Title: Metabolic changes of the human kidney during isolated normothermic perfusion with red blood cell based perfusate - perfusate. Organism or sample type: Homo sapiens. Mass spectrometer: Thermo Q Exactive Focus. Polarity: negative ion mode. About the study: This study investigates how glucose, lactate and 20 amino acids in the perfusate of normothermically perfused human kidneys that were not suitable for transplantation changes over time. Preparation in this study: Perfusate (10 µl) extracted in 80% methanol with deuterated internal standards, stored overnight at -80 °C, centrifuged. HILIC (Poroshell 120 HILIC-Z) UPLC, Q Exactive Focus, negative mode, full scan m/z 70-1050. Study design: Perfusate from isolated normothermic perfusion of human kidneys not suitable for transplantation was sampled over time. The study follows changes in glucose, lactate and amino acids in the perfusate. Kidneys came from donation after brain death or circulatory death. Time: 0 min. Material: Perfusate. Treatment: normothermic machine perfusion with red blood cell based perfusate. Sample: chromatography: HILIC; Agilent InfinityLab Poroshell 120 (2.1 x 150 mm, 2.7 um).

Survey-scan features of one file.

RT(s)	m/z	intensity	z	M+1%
492	125.024	5.6e4	-	-
492	119.000	3.6e4	-	-
494	207.068	1.4e5	-	-
494	285.056	5.3e4	-	-
494	246.071	2.3e5	-	-
494	450.147	5.1e4	-	-
494	326.109	3.0e4	-	-
494	399.127	7.5e4	-	-
494	329.128	5.1e4	-	-
494	216.965	3.0e4	-	-
495	229.119	1.9e5	-	-
495	385.133	6.2e4	-	-
495	346.150	5.4e4	-	-
495	147.049	6.5e4	-	-
495	116.035	5.8e4	-	-
496	217.134	4.7e4	-	-
496	71.013	1.3e5	-	-
496	181.020	3.1e4	-	-
497	332.096	8.4e4	-	-
497	249.062	6.9e4	-	-
497	210.038	1.9e5	-	-
497	314.118	1.8e5	-	-
498	184.079	5.2e4	-	-
498	125.900	3.3e4	-	-
498	181.005	1.2e5	-	-
498	191.031	3.3e4	-	-
498	468.158	9.0e4	-	-
498	231.082	7.9e4	-	-
498	105.019	6.8e4	-	-
498	85.029	6.8e4	-	-
498	129.032	5.5e4	-	-
498	119.070	3.8e4	-	-
499	227.960	2.5e5	-	-
499	279.060	7.8e4	-	-
499	309.101	7.3e4	-	-
499	415.121	1.3e5	1	17
499	185.994	5.6e4	-	-
499	125.900	4.3e4	-	-
499	71.014	1.7e5	-	-
499	213.012	7.1e4	-	-
499	315.143	4.4e4	-	-
500	181.007	1.4e5	-	-
500	209.064	4.7e4	-	-
500	150.017	3.6e4	-	-
500	216.964	3.1e4	-	-
500	127.996	3.5e4	-	-
500	228.960	3.1e4	-	-
501	373.141	2.6e5	-	-
501	71.014	1.4e5	-	-
501	221.067	3.6e4	-	-
502	125.900	4.0e4	-	-
503	215.129	5.8e4	-	-
503	353.144	4.2e4	-	-
503	432.136	7.2e4	-	-
504	278.093	8.5e4	-	-
504	127.076	9.0e4	-	-
504	281.997	5.7e4	-	-
504	312.166	3.5e4	-	-
505	165.075	5.6e4	-	-
505	365.120	1.5e5	-	-
505	125.900	4.1e4	-	-
505	229.070	3.4e4	-	-
505	181.138	1.1e5	-	-
505	71.014	1.1e5	-	-
505	267.060	8.6e4	-	-
506	284.982	9.0e4	-	-
506	561.201	3.9e4	-	-
506	287.078	3.9e4	-	-
506	279.002	3.3e4	-	-
506	243.015	2.9e4	-	-
506	389.117	3.9e4	-	-
506	186.053	3.9e4	-	-
506	285.082	3.3e4	-	-
506	472.143	6.9e4	-	-
506	119.070	3.7e4	-	-
507	119.000	3.7e4	-	-
508	71.014	8.1e4	-	-
508	105.019	8.1e4	-	-
509	125.900	3.5e4	-	-
509	476.143	3.0e4	-	-
509	375.059	5.6e4	-	-
511	125.900	4.0e4	-	-
512	138.860	4.2e4	-	-
513	287.082	6.6e4	-	-
513	71.014	5.2e4	-	-
514	125.900	3.5e4	-	-
516	305.100	8.8e4	-	-
516	284.049	1.1e5	-	-
517	173.045	5.0e4	-	-
517	348.041	4.6e4	-	-
518	125.900	3.9e4	-	-
518	140.986	8.2e4	-	-
519	129.019	8.8e4	-	-
520	187.072	1.6e5	-	-
520	171.077	9.0e4	-	-
522	270.034	8.9e4	-	-
522	207.038	4.4e4	-	-
522	155.874	3.8e4	-	-
522	248.052	3.2e4	-	-
522	129.019	1.0e5	-	-
522	135.895	1.6e5	-	-
522	98.967	1.0e5	-	-
522	324.052	7.3e4	-	-
522	169.834	5.4e4	-	-
522	137.892	4.1e4	-	-
523	125.900	3.9e4	-	-
524	119.000	3.6e4	-	-
526	125.900	3.6e4	-	-
528	125.900	3.8e4	-	-
528	119.071	3.4e4	-	-
529	201.113	5.3e4	-	-
530	181.010	2.9e4	-	-
533	125.900	3.2e4	-	-
534	203.082	2.3e5	1	13
534	180.957	3.7e4	-	-
536	125.900	3.2e4	-	-
536	227.960	1.1e5	-	-
536	362.016	5.6e4	-	-
536	213.004	3.6e4	-	-
536	314.118	3.6e4	-	-
536	140.986	9.0e4	-	-
536	119.001	3.2e4	-	-
537	129.039	1.6e5	-	-
537	415.121	3.0e4	-	-
538	308.098	9.1e4	1	22
538	123.027	3.4e4	-	-
538	191.031	4.7e4	-	-
539	125.900	3.7e4	-	-
540	154.965	1.4e5	-	-
540	213.013	5.5e4	-	-
542	192.856	4.1e4	-	-
542	216.854	8.0e4	-	-
542	359.095	4.0e4	-	-
543	190.859	5.6e4	-	-
544	169.834	3.5e4	-	-
544	217.878	3.3e4	-	-
544	306.130	3.5e4	-	-
545	140.986	8.5e4	-	-
545	243.899	5.0e4	-	-
545	167.837	3.0e4	-	-
545	125.900	3.0e4	-	-
546	243.135	6.0e4	-	-
548	176.983	7.8e4	-	-
549	119.070	3.7e4	-	-
549	176.093	3.3e4	-	-
552	119.000	3.9e4	-	-
554	153.992	4.3e4	-	-
554	119.069	3.7e4	-	-
555	140.986	9.5e4	-	-
555	129.019	4.8e4	-	-
557	140.986	9.7e4	-	-
558	270.034	9.7e4	-	-
558	140.986	8.7e4	-	-
558	141.067	7.5e4	-	-
558	367.135	6.7e4	1	13
558	119.070	3.7e4	-	-
559	292.115	6.8e4	-	-
560	209.041	3.2e4	-	-
560	119.071	2.9e4	-	-
561	328.124	7.0e4	-	-
561	96.986	5.7e4	-	-
562	105.019	1.7e5	-	-
562	213.013	6.3e4	-	-
564	119.000	4.0e4	-	-
564	114.020	3.9e4	-	-
564	140.986	9.8e4	-	-
564	96.986	4.7e4	-	-
566	218.103	3.3e4	-	-
568	157.976	4.5e4	-	-
570	119.071	3.5e4	-	-
574	124.007	4.1e4	-	-
574	119.069	4.2e4	-	-
577	332.084	2.3e5	-	-
577	216.854	1.1e5	-	-
578	115.921	5.7e4	-	-
579	96.986	5.1e4	-	-
579	91.004	4.9e4	-	-
579	229.119	2.2e5	1	12
579	142.975	2.9e4	-	-
580	119.070	3.9e4	-	-
581	114.056	1.8e5	1	8
581	96.986	5.2e4	-	-
581	283.078	3.0e4	-	-
582	159.939	8.3e4	-	-
582	128.004	2.9e4	-	-
583	209.004	3.2e4	-	-
583	220.971	7.8e4	-	-
583	130.957	3.2e4	-	-
584	160.061	6.9e4	-	-
584	171.077	4.1e4	-	-
587	119.069	4.4e4	-	-
587	347.996	3.1e4	-	-
588	119.947	3.4e4	-	-
589	346.993	2.5e5	-	-
590	173.957	3.9e4	-	-
591	362.016	3.1e4	-	-
592	119.001	3.7e4	-	-
592	140.973	2.9e4	-	-
593	143.991	4.5e4	-	-
594	101.981	4.8e4	-	-
595	147.049	1.3e5	1	15
595	158.989	3.5e4	-	-
595	122.025	2.9e4	-	-
595	181.009	8.3e4	-	-
595	232.979	7.6e4	-	-
595	116.035	7.1e4	-	-
596	428.103	1.5e5	-	-
596	143.021	1.2e5	-	-
596	135.030	9.7e4	-	-
596	224.096	6.2e4	-	-
596	450.085	5.5e4	-	-
596	223.020	1.5e5	-	-
596	332.047	4.5e4	-	-
597	135.030	9.9e4	-	-
597	222.968	3.6e4	-	-
599	145.098	1.2e5	-	-
599	119.001	4.3e4	-	-
600	189.997	7.1e4	-	-
600	144.975	3.8e4	-	-
600	236.971	1.5e5	-	-
600	141.061	3.3e4	-	-
601	96.986	5.1e4	-	-
601	135.030	1.2e5	-	-
601	140.973	3.1e4	-	-
602	140.986	6.0e4	-	-
602	149.045	4.1e4	-	-
603	187.072	1.4e5	-	-
605	135.030	1.1e5	-	-
606	140.986	5.2e4	-	-
606	201.025	5.6e4	-	-
606	119.000	4.7e4	-	-
607	172.061	3.1e4	-	-
608	217.003	1.7e5	-	-
608	140.986	5.0e4	-	-
608	96.986	5.0e4	-	-
608	124.025	3.7e4	-	-
609	135.030	1.2e5	-	-
610	123.989	6.5e4	-	-
612	135.030	1.1e5	-	-
612	119.069	4.5e4	-	-
612	122.033	3.4e4	-	-
612	158.046	1.4e5	-	-
612	284.919	4.7e4	-	-
613	171.066	1.7e5	-	-
613	118.999	3.8e4	-	-
614	119.000	4.6e4	-	-
614	122.033	3.5e4	-	-
615	127.076	3.2e4	-	-
617	119.070	4.3e4	-	-
617	96.986	4.9e4	-	-
618	135.030	1.3e5	-	-
619	119.070	4.0e4	-	-
619	154.966	1.9e5	-	-
619	173.072	4.6e4	-	-
619	119.001	4.5e4	-	-
622	119.001	4.5e4	-	-
623	130.051	2.9e4	-	-
623	96.986	4.1e4	-	-
624	122.033	4.7e4	-	-
624	392.042	3.4e4	-	-
624	135.030	1.3e5	-	-
624	157.971	3.2e4	-	-
626	368.081	1.7e5	-	-
626	364.019	5.6e4	-	-
626	201.113	3.6e4	-	-
627	370.061	8.8e4	-	-
627	96.986	4.6e4	-	-
627	181.014	3.0e4	-	-
628	244.055	3.4e4	-	-
628	122.033	4.1e4	-	-
629	119.000	4.5e4	-	-
630	118.051	1.8e5	-	-
631	304.078	6.3e4	-	-
632	160.081	3.4e4	-	-
632	208.934	4.0e4	-	-
632	248.989	3.4e4	-	-
633	404.105	4.6e4	-	-
633	308.060	6.0e4	-	-
633	154.947	5.2e4	-	-
634	88.040	2.2e5	-	-
634	144.030	4.6e4	-	-
634	122.033	4.5e4	-	-
636	135.030	1.2e5	-	-
636	119.000	4.7e4	-	-
636	152.044	3.2e4	-	-
637	215.040	5.0e4	-	-
637	417.148	3.7e4	-	-
637	130.062	2.0e5	-	-
637	555.154	8.4e4	1	30
637	135.030	1.2e5	-	-
637	615.174	4.4e4	1	39
637	173.093	3.8e4	-	-
637	182.068	3.5e4	-	-
637	249.986	3.2e4	-	-
638	119.001	4.0e4	-	-
638	119.071	3.8e4	-	-
639	119.069	4.7e4	-	-
640	142.979	6.3e4	-	-
640	416.144	4.5e4	-	-
640	214.022	4.0e4	-	-
640	201.040	3.1e4	-	-
640	235.953	1.5e5	-	-
640	152.986	4.2e4	-	-
640	96.986	3.8e4	-	-
640	436.059	3.1e4	-	-
640	143.035	7.6e4	-	-
642	158.993	3.1e4	-	-
642	203.056	1.2e5	-	-
642	125.900	3.1e4	-	-
643	135.030	9.0e4	-	-
643	237.949	4.6e4	-	-
644	157.050	1.4e5	1	10
645	201.077	3.6e4	-	-
645	151.026	2.1e5	-	-
645	189.077	6.5e4	-	-
645	231.087	3.0e4	-	-
646	135.030	8.3e4	-	-
646	98.972	9.2e4	-	-
646	74.025	5.6e4	-	-
647	331.063	1.6e5	-	-
647	125.035	3.7e4	-	-
647	125.900	3.0e4	-	-
647	313.113	1.9e5	1	11
647	319.027	1.4e5	1	13
647	203.092	3.6e4	-	-
647	233.103	3.3e4	-	-
647	313.053	3.2e4	-	-
647	327.140	3.0e4	-	-
647	401.130	3.0e4	-	-
647	167.044	1.5e5	-	-
647	227.065	1.5e5	-	-
647	146.059	9.4e4	-	-
647	173.045	8.9e4	-	-
647	187.025	7.5e4	-	-
647	191.056	6.0e4	-	-
647	131.046	4.8e4	-	-
647	241.050	4.3e4	-	-
647	454.129	3.9e4	-	-
647	170.046	3.0e4	-	-
648	208.057	1.7e5	-	-
648	291.131	1.2e5	1	13
648	186.077	9.5e4	-	-
648	229.044	3.8e4	-	-
648	217.072	3.1e4	-	-
648	250.104	3.1e4	-	-
648	292.115	7.4e4	-	-
648	159.030	6.0e4	-	-
648	190.018	3.2e4	-	-
648	263.114	2.9e4	-	-
648	205.035	1.1e5	-	-
648	189.040	6.6e4	-	-
648	122.033	4.9e4	-	-
649	139.016	2.6e5	-	-
649	138.971	1.3e5	-	-
649	202.012	6.5e4	-	-
649	272.063	6.4e4	-	-
649	157.986	4.0e4	-	-
649	161.913	3.7e4	-	-
649	272.883	3.5e4	-	-
649	432.148	2.2e5	1	22
649	195.906	2.0e5	-	-
649	115.921	1.4e5	-	-
649	160.025	1.3e5	-	-
649	200.997	1.1e5	-	-
649	196.903	5.4e4	-	-
649	289.104	4.9e4	-	-
649	202.036	4.8e4	-	-
649	285.085	4.2e4	-	-
649	202.945	3.6e4	-	-
649	320.968	3.3e4	-	-
649	222.947	3.3e4	-	-
650	244.987	1.4e5	-	-
650	238.942	1.3e5	-	-
650	241.059	8.7e4	-	-
650	104.035	7.4e4	-	-
650	172.968	7.1e4	-	-
650	192.911	6.7e4	-	-
650	274.824	6.1e4	-	-
650	247.039	5.5e4	-	-
650	161.009	4.9e4	-	-
650	132.923	4.2e4	-	-
650	195.915	3.7e4	-	-
650	318.970	3.2e4	-	-
650	182.986	6.1e4	-	-
650	143.915	5.4e4	-	-
650	119.070	4.6e4	-	-
650	195.992	3.0e4	-	-
650	276.988	4.9e4	-	-
651	216.854	1.9e5	-	-
651	186.986	8.2e4	-	-
651	140.986	4.7e4	-	-
651	190.036	3.1e4	-	-
651	272.893	5.5e4	-	-
651	185.989	4.2e4	-	-
651	657.067	3.8e4	-	-
651	96.986	3.7e4	-	-
651	223.046	3.2e4	-	-
652	217.854	4.3e4	-	-
652	125.900	3.0e4	-	-
653	168.981	6.4e4	-	-
